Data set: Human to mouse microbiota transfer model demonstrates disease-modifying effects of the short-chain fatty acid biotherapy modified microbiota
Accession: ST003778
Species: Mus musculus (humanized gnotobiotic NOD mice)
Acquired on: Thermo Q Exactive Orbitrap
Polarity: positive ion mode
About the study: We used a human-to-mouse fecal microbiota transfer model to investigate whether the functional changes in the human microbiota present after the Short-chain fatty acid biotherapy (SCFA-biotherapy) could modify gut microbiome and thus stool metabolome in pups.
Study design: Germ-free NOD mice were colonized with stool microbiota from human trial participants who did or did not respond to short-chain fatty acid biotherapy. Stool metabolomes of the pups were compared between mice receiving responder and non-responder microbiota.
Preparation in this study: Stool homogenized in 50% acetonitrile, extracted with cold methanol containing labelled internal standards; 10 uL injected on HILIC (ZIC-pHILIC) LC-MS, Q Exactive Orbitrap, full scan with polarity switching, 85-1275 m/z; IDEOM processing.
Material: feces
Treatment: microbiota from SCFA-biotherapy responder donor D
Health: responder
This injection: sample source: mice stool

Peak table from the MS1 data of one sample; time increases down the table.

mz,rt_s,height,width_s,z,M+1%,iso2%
324.145,457,3.8e6,9,-,-,-
219.087,457,3.5e6,6,-,-,-
266.125,457,3.4e6,5,-,-,-
208.134,457,3.3e6,5,-,-,-
298.097,457,3.2e6,5,-,-,-
280.118,457,3.1e6,9,-,-,-
298.128,457,2.9e6,44,-,-,-
268.130,457,2.9e6,7,-,-,-
243.087,457,2.8e6,8,-,-,-
168.114,457,2.6e6,4,-,-,-
402.286,457,2.6e6,5,-,-,-
338.160,457,2.5e6,5,-,-,-
340.139,457,2.4e6,25,-,-,-
337.176,457,2.4e6,12,-,-,-
428.301,457,2.3e6,5,-,-,-
350.208,457,2.1e6,5,-,-,-
154.087,457,2.1e6,7,-,-,-
212.128,457,2.0e6,10,-,-,-
308.259,457,1.9e6,5,-,-,-
550.294,457,1.9e6,9,-,-,-
411.295,457,1.9e6,5,-,-,-
285.124,457,1.9e6,7,-,-,-
308.149,457,1.9e6,5,-,-,-
364.139,457,1.8e6,6,-,-,-
553.296,457,1.8e6,4,-,-,-
337.140,457,1.8e6,37,-,-,-
270.146,457,1.8e6,5,-,-,-
368.170,457,1.8e6,4,-,-,-
447.130,457,1.7e6,6,-,-,-
349.176,457,1.7e6,11,-,-,-
198.113,457,1.6e6,13,-,-,-
329.135,457,1.6e6,10,-,-,-
291.133,457,1.5e6,15,-,-,-
298.143,457,1.5e6,15,-,-,-
352.156,457,1.5e6,6,-,-,-
331.130,457,1.5e6,6,-,-,-
251.139,457,1.4e6,24,-,-,-
356.189,457,1.4e6,7,-,-,-
348.144,457,1.4e6,10,-,-,-
394.150,457,1.3e6,12,-,-,-
218.082,457,1.3e6,19,-,-,-
393.168,457,1.3e6,6,-,-,-
332.198,457,1.3e6,7,-,-,-
280.154,457,1.2e6,26,-,-,-
375.155,457,1.2e6,15,-,-,-
339.192,457,1.1e6,11,-,-,-
237.135,457,1.0e6,12,-,-,-
329.170,457,1.0e6,45,-,-,-
295.165,458,5.2e6,13,-,-,-
142.087,458,4.7e6,6,-,-,-
336.254,458,4.1e6,5,-,-,-
323.159,458,4.0e6,11,-,-,-
263.139,458,3.8e6,12,-,-,-
231.171,458,3.5e6,4,-,-,-
334.238,458,3.5e6,6,-,-,-
317.113,458,3.5e6,15,-,-,-
206.118,458,3.4e6,5,-,-,-
208.097,458,3.4e6,9,-,-,-
213.124,458,3.3e6,6,-,-,-
353.170,458,2.9e6,12,-,-,-
335.161,458,2.8e6,34,-,-,-
359.230,458,2.7e6,7,-,-,-
306.133,458,2.7e6,10,-,-,-
196.134,458,2.6e6,5,-,-,-
520.281,458,2.5e6,5,-,-,-
184.109,458,2.4e6,6,-,-,-
301.119,458,2.4e6,7,-,-,-
307.129,458,2.4e6,7,-,-,-
468.307,458,2.4e6,8,-,-,-
363.155,458,2.4e6,9,-,-,-
347.160,458,2.3e6,8,-,-,-
379.151,458,2.3e6,13,-,-,-
220.098,458,2.3e6,15,-,-,-
333.144,458,2.3e6,9,-,-,-
273.123,458,2.3e6,13,-,-,-
391.208,458,2.2e6,10,-,-,-
330.264,458,2.2e6,5,-,-,-
336.145,458,2.2e6,6,-,-,-
293.150,458,2.2e6,7,-,-,-
354.155,458,2.2e6,10,-,-,-
290.139,458,2.1e6,5,-,-,-
234.150,458,2.1e6,5,-,-,-
300.193,458,2.1e6,10,-,-,-
153.066,458,2.1e6,6,-,-,-
511.286,458,2.1e6,4,-,-,-
250.144,458,2.1e6,9,-,-,-
305.150,458,2.0e6,6,-,-,-
277.118,458,2.0e6,11,-,-,-
343.130,458,2.0e6,10,-,-,-
477.142,458,2.0e6,7,-,-,-
243.098,458,1.9e6,9,-,-,-
169.098,458,1.9e6,5,-,-,-
302.104,458,1.8e6,11,-,-,-
312.158,458,1.8e6,18,-,-,-
155.082,458,1.8e6,5,-,-,-
278.139,458,1.8e6,7,-,-,-
200.140,458,1.8e6,5,-,-,-
307.166,458,1.8e6,14,-,-,-
389.171,458,1.7e6,14,-,-,-
320.113,458,1.7e6,10,-,-,-
321.158,458,1.7e6,6,-,-,-
319.165,458,1.7e6,6,-,-,-
217.155,458,1.6e6,13,-,-,-
317.151,458,1.6e6,9,-,-,-
364.188,458,1.6e6,6,-,-,-
275.139,458,1.5e6,9,-,-,-
366.155,458,1.5e6,10,-,-,-
256.154,458,1.4e6,5,-,-,-
417.203,458,1.4e6,7,-,-,-
247.108,458,1.4e6,8,-,-,-
304.154,458,1.4e6,13,-,-,-
356.134,458,1.4e6,14,-,-,-
242.139,458,1.4e6,23,-,-,-
204.160,458,1.3e6,8,-,-,-
227.092,458,1.3e6,10,-,-,-
234.113,458,1.2e6,5,-,-,-
373.274,458,1.2e6,11,-,-,-
433.199,458,1.2e6,11,-,-,-
400.248,458,1.2e6,5,-,-,-
516.302,458,1.1e6,8,-,-,-
361.176,458,1.1e6,12,-,-,-
210.123,458,1.0e6,7,-,-,-
262.108,459,4.6e6,7,-,-,-
224.129,459,4.2e6,9,-,-,-
443.161,459,4.1e6,5,-,-,-
329.114,459,4.0e6,8,-,-,-
325.176,459,3.6e6,8,-,-,-
355.186,459,3.5e6,13,-,-,-
541.267,459,3.5e6,6,1,56,-
283.166,459,3.4e6,8,-,-,-
292.118,459,3.3e6,14,-,-,-
639.325,459,3.2e6,13,-,-,-
297.181,459,2.9e6,6,-,-,-
254.139,459,2.7e6,11,-,-,-
188.129,459,2.6e6,5,-,-,-
258.146,459,2.6e6,12,-,-,-
261.124,459,2.4e6,9,-,-,-
218.139,459,2.4e6,12,-,-,-
283.129,459,2.1e6,15,-,-,-
513.301,459,2.0e6,6,-,-,-
321.145,459,1.8e6,81,-,-,-
266.139,459,1.8e6,11,-,-,-
321.218,459,1.8e6,8,-,-,-
444.213,459,1.7e6,8,-,-,-
442.318,459,1.7e6,8,-,-,-
326.209,459,1.6e6,13,-,-,-
352.188,459,1.6e6,9,-,-,-
336.230,459,1.6e6,8,-,-,-
471.213,459,1.5e6,7,-,-,-
362.208,459,1.5e6,19,-,-,-
564.238,459,1.5e6,5,-,-,-
258.079,459,1.4e6,9,-,-,-
381.167,459,1.4e6,9,-,-,-
355.151,459,1.2e6,28,-,-,-
479.213,459,1.2e6,8,-,-,-
249.124,459,1.2e6,5,-,-,-
272.149,459,1.2e6,6,-,-,-
360.192,459,1.2e6,5,-,-,-
378.119,459,1.1e6,14,-,-,-
383.182,459,1.1e6,14,-,-,-
210.113,460,5.5e6,10,-,-,-
313.119,460,2.8e6,12,-,-,-
264.123,460,2.4e6,13,-,-,-
306.148,460,2.4e6,11,-,-,-
276.089,460,1.5e6,23,-,-,-
253.155,460,1.3e6,21,-,-,-
332.280,460,1.3e6,18,-,-,-
287.125,460,1.2e6,17,-,-,-
245.150,460,1.0e6,11,-,-,-
325.139,461,5.0e6,16,-,-,-
327.154,461,4.4e6,10,-,-,-
318.301,461,4.2e6,14,-,-,-
290.124,461,3.6e6,13,-,-,-
174.113,461,3.6e6,6,-,-,-
549.291,461,3.0e6,6,-,-,-
314.123,461,2.3e6,52,-,-,-
216.103,461,2.3e6,8,-,-,-
278.102,461,2.2e6,32,-,-,-
269.175,461,2.2e6,9,-,-,-
257.150,461,2.1e6,41,-,-,-
190.051,461,2.1e6,11,-,-,-
274.177,461,1.9e6,10,-,-,-
248.103,461,1.8e6,54,-,-,-
367.150,461,1.7e6,20,-,-,-
452.241,461,1.7e6,10,-,-,-
350.174,461,1.7e6,9,-,-,-
616.285,461,1.6e6,9,-,-,-
258.135,461,5.2e6,13,-,-,-
248.092,461,4.5e6,11,-,-,-
296.112,461,4.4e6,61,-,-,-
341.170,461,3.6e6,14,-,-,-
377.192,461,2.8e6,11,-,-,-
252.123,461,2.7e6,20,-,-,-
301.103,461,2.4e6,10,-,-,-
260.259,461,2.1e6,13,-,-,-
364.223,461,2.0e6,15,-,-,-
276.108,461,1.9e6,14,-,-,-
269.066,461,1.9e6,6,-,-,-
338.123,461,1.9e6,16,-,-,-
220.109,461,1.8e6,32,-,-,-
